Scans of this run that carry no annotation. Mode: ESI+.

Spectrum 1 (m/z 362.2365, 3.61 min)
89.0628 100
163.0818 97
105.0376 75
133.0908 67
73.0311 42
102.0725 24
80.0582 18
137.0654 18
139.1171 16
189.1152 16
58.0468 14
124.0863 14
87.0488 13
181.0563 13

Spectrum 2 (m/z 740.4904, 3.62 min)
133.0908 100
89.0632 50
177.1189 48
740.4905 25
723.4637 24
724.4694 11
221.1448 9
134.0937 8
175.1024 8
181.0560 8
131.0762 6
353.1977 6
87.0468 5
159.0972 5

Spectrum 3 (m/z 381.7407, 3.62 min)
133.0916 100
379.2211 88
89.0625 83
277.1069 79
379.1894 65
359.1955 60
251.0908 57
218.1069 49
149.0657 45
189.0521 42
181.0525 40
183.1547 34
177.1187 34
167.0769 33

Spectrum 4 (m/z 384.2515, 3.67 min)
205.1395 100
183.1568 67
89.0634 46
156.1449 43
133.0907 36
102.0720 17
72.0849 13
73.0316 13
177.1179 11
184.1608 11
178.1255 11
124.0847 8
80.0584 8
206.1435 8

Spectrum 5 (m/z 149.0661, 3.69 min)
105.0391 100
95.0528 28
77.0421 21
149.0664 19
106.0419 11
96.0562 3
78.0456 2

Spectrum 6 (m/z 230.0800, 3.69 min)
105.0382 100
149.0660 76
215.0322 55
197.0207 39
179.0096 19
160.9980 9
95.0529 8
150.0695 8
106.0416 7
77.0424 7
163.0352 5
216.0358 3
181.0456 2
119.0060 2

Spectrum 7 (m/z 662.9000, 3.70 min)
86.1002 100
129.1078 81
245.1965 46
399.1679 44
181.0574 30
242.1972 30
132.1082 29
102.0600 26
540.8056 25
199.1152 23
641.3069 22
355.2130 21
597.2743 18
243.1442 17

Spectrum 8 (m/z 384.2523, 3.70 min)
105.0380 100
282.0939 100
149.0656 70
285.0763 66
215.0317 57
197.0211 41
267.0669 33
163.0339 17
167.0779 17
371.0959 16
230.0811 16
179.0097 14
99.0484 14
137.1031 12

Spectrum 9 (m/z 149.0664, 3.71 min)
105.0396 100
95.0534 31
77.0423 23
149.0664 17
106.0428 10
96.0567 2
78.0458 2

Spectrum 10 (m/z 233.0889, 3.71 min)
215.0325 100
197.0209 68
233.0892 67
105.0386 65
179.0095 42
216.0340 39
106.0406 29
198.0243 27
219.0267 20
149.0666 15
160.9970 14
180.0113 14
201.0114 12
95.0537 11

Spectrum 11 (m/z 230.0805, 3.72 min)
105.0382 100
149.0664 67
215.0326 48
197.0208 29
179.0097 18
95.0535 9
150.0700 8
106.0418 8
160.9980 7
77.0424 7
216.0363 3
163.0348 3
119.0063 2
181.0463 2

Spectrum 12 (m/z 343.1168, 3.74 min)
181.0576 100
105.0380 30
163.0827 15
283.0390 14
140.0526 13
149.0652 11
182.0612 8
153.0612 7
155.0775 6
239.0101 5
171.0728 5
181.1789 3
212.9950 3
265.0271 3

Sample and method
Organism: Homo sapiens
Mass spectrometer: maXis
Study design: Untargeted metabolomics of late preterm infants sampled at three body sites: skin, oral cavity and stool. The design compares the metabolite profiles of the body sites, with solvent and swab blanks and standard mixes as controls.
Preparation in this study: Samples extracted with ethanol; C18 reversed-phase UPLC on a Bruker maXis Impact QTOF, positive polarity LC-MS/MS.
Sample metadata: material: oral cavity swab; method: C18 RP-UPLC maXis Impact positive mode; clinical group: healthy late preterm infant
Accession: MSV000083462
